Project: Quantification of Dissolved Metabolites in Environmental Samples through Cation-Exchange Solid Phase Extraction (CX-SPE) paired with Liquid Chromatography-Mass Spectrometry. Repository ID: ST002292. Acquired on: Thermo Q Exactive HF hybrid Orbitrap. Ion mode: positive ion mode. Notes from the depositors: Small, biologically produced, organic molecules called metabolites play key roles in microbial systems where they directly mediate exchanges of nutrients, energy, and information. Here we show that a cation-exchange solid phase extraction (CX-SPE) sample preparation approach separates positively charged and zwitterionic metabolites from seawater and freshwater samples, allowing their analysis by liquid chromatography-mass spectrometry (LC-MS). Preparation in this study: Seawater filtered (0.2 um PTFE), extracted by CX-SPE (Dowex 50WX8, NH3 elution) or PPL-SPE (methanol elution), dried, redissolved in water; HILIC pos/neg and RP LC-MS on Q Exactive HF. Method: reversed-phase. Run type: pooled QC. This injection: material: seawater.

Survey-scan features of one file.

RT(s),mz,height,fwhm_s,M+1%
122,253.055,2.0e5,3,-
122,123.097,1.9e5,3,-
122,192.087,1.3e5,3,-
122,132.075,1.3e5,3,-
122,153.557,1.1e5,3,-
122,257.076,9.5e4,3,-
122,153.026,9.3e4,6,-
122,144.552,8.9e4,3,-
122,131.069,8.6e4,3,-
123,190.078,3.1e5,3,-
123,271.065,1.4e5,3,-
123,264.144,1.3e5,3,-
123,246.008,9.1e4,4,-
123,199.094,2.2e5,4,-
123,133.547,1.0e5,3,-
123,101.060,2.1e5,6,-
123,214.110,1.6e5,2,-
123,113.096,8.0e4,5,-
123,99.014,7.9e4,2,-
124,198.149,2.2e5,9,-
125,110.522,1.2e5,3,-
125,116.107,2.6e5,6,-
125,127.076,1.2e5,5,-
125,171.102,8.9e4,8,-
125,142.123,1.4e5,10,-
126,110.522,1.3e5,3,-
126,373.263,1.1e5,4,-
126,214.902,8.5e4,3,-
126,105.034,1.9e5,3,-
126,372.260,6.5e5,4,-
126,91.055,2.8e5,5,-
127,253.191,5.2e5,3,15
127,511.180,1.6e5,4,27
127,365.158,1.1e5,4,-
127,314.092,9.1e4,4,-
127,299.095,2.1e5,3,24
127,183.102,1.4e5,5,-
129,214.902,8.2e4,4,-
129,212.165,2.5e5,5,13
129,363.163,1.1e5,4,-
130,358.207,5.9e5,4,15
130,186.149,5.8e5,11,10
130,223.097,8.8e4,59,-
130,173.071,1.4e5,7,-
130,170.118,1.4e5,4,-
130,386.239,1.2e5,3,-
130,341.181,9.7e4,4,-
131,110.522,1.4e5,5,-
131,223.038,7.7e4,10,-
132,309.058,2.1e5,4,-
132,120.045,1.3e5,4,-
132,316.053,1.1e5,133,-
133,216.096,3.3e5,72,-
133,208.133,1.2e5,9,-
133,210.149,1.1e5,4,-
133,100.510,7.7e4,4,-
133,249.157,6.0e5,5,10
133,272.233,4.6e5,4,16
133,209.165,9.4e4,5,-
134,188.563,2.2e5,61,-
134,213.282,1.3e5,2,-
134,214.902,1.3e5,2,-
134,138.167,9.0e4,4,-
134,127.075,8.6e4,3,-
134,134.145,7.6e4,3,-
135,133.139,3.4e5,4,-
135,162.058,1.0e5,3,-
135,135.097,1.6e5,3,-
135,127.075,8.0e4,4,-
136,126.092,1.5e5,4,-
136,158.118,9.2e4,10,-
137,139.982,1.2e5,157,-
137,156.102,1.2e5,3,-
137,174.113,1.2e5,3,-
137,155.070,1.0e5,6,-
137,99.014,8.7e4,16,-
138,99.532,3.4e5,185,-
138,245.186,8.1e4,4,-
138,127.075,7.7e4,3,-
138,214.902,9.5e4,4,-
139,97.515,8.5e4,50,-
139,277.098,8.1e4,117,-
140,171.102,1.7e5,5,-
140,174.055,5.8e5,4,10
140,198.149,1.7e5,13,-
141,151.091,6.6e5,2,16
141,110.522,1.1e5,1,-
142,179.086,2.1e5,4,-
142,213.281,1.1e5,3,-
142,214.902,1.1e5,3,-
142,152.095,8.4e4,3,-
142,197.097,6.5e5,4,14
142,418.265,1.6e5,4,-
142,127.021,1.0e5,4,-
143,110.522,1.1e5,2,-
143,168.102,7.7e4,4,-
144,124.076,3.8e5,6,9
145,99.014,8.0e4,9,-
145,182.118,1.2e5,4,-
145,110.522,1.1e5,2,-
145,259.152,7.8e4,10,-
146,166.050,8.8e4,8,-
146,276.144,8.9e4,4,-
148,213.282,1.0e5,2,-
148,214.902,9.9e4,2,-
148,186.149,2.4e5,5,13
148,115.076,1.6e5,7,-
148,110.522,1.3e5,4,-
148,188.564,2.2e5,10,-
149,217.107,8.6e4,4,-
150,127.076,2.0e5,4,-
150,109.102,2.5e5,6,-
151,179.037,2.0e5,398,-
151,127.076,1.8e5,4,-
151,187.144,1.5e5,4,-
151,110.522,1.2e5,3,-
152,135.044,1.3e5,6,-
152,170.118,8.1e4,6,-
152,214.070,1.8e5,2,-
152,245.186,8.6e4,4,-
153,214.110,1.7e5,3,-
153,214.902,9.5e4,6,-
154,190.072,1.5e5,4,-
154,149.045,2.3e5,4,-
154,194.154,1.8e5,4,-
154,147.055,1.7e5,5,-
154,314.218,1.5e5,5,-
154,319.173,8.6e4,6,-
154,144.031,7.6e4,3,-
155,167.056,3.9e5,4,-
155,110.522,1.2e5,4,-
155,213.924,9.3e4,3,-
155,99.014,7.6e4,7,-
156,143.107,1.1e5,5,-
156,181.086,7.6e4,6,-
156,196.095,8.1e4,5,-
157,174.055,1.8e5,4,-
157,129.091,1.5e5,13,-
157,126.092,3.2e5,5,10
158,145.134,1.8e5,5,-
158,110.522,1.1e5,3,-
158,127.021,2.3e5,4,-
158,324.129,9.2e4,3,-
158,123.117,1.5e5,4,-
159,127.075,1.0e5,2,-
160,232.120,9.8e4,94,-
160,175.050,8.1e4,15,-
160,110.522,1.1e5,1,-
160,214.902,1.0e5,2,-
161,188.564,2.2e5,11,-
161,127.075,1.1e5,1,-
161,172.133,1.2e5,7,-
161,180.102,1.0e5,6,-
162,155.107,1.5e5,7,-
163,127.076,1.2e5,3,-
163,139.112,8.0e4,10,-
164,168.138,9.3e4,11,-
164,169.086,2.3e5,6,10
164,213.282,1.1e5,4,-
164,214.902,1.0e5,4,-
164,186.113,8.4e4,6,-
165,232.154,1.3e5,6,-
165,99.014,7.9e4,6,-
165,109.065,1.9e5,4,-
165,110.522,1.2e5,5,-
166,111.081,1.8e5,16,-
166,214.902,9.2e4,2,-
166,130.123,7.7e4,4,-
167,371.228,3.6e5,5,17
167,154.123,1.6e5,27,-
167,99.014,7.8e4,8,-
167,416.286,3.3e5,5,-
167,139.039,8.7e4,5,-
168,158.097,1.3e5,6,-
168,409.184,8.4e4,6,-
169,162.055,1.2e5,4,-
169,226.090,5.8e5,6,12
169,130.967,1.1e5,11,-
169,216.096,2.9e5,112,-
170,127.076,2.0e5,6,-
171,214.110,1.6e5,3,-
171,152.065,8.3e4,11,-
172,110.522,1.3e5,1,-
172,402.234,3.6e5,4,19
172,208.133,8.5e4,5,-
173,111.044,1.6e5,5,-
173,193.084,9.5e4,5,-
174,149.023,1.9e5,3,-
174,188.563,2.0e5,9,-
174,110.522,1.4e5,5,-
174,136.076,9.1e4,4,-
175,171.102,1.8e5,7,-
175,147.055,5.6e5,6,8
175,153.091,2.6e5,10,-
175,128.107,6.7e5,7,-
175,97.065,9.4e4,98,-
175,133.968,8.1e4,158,-
176,188.128,1.0e5,6,-
176,298.042,7.7e4,125,-
176,171.102,1.7e5,5,-
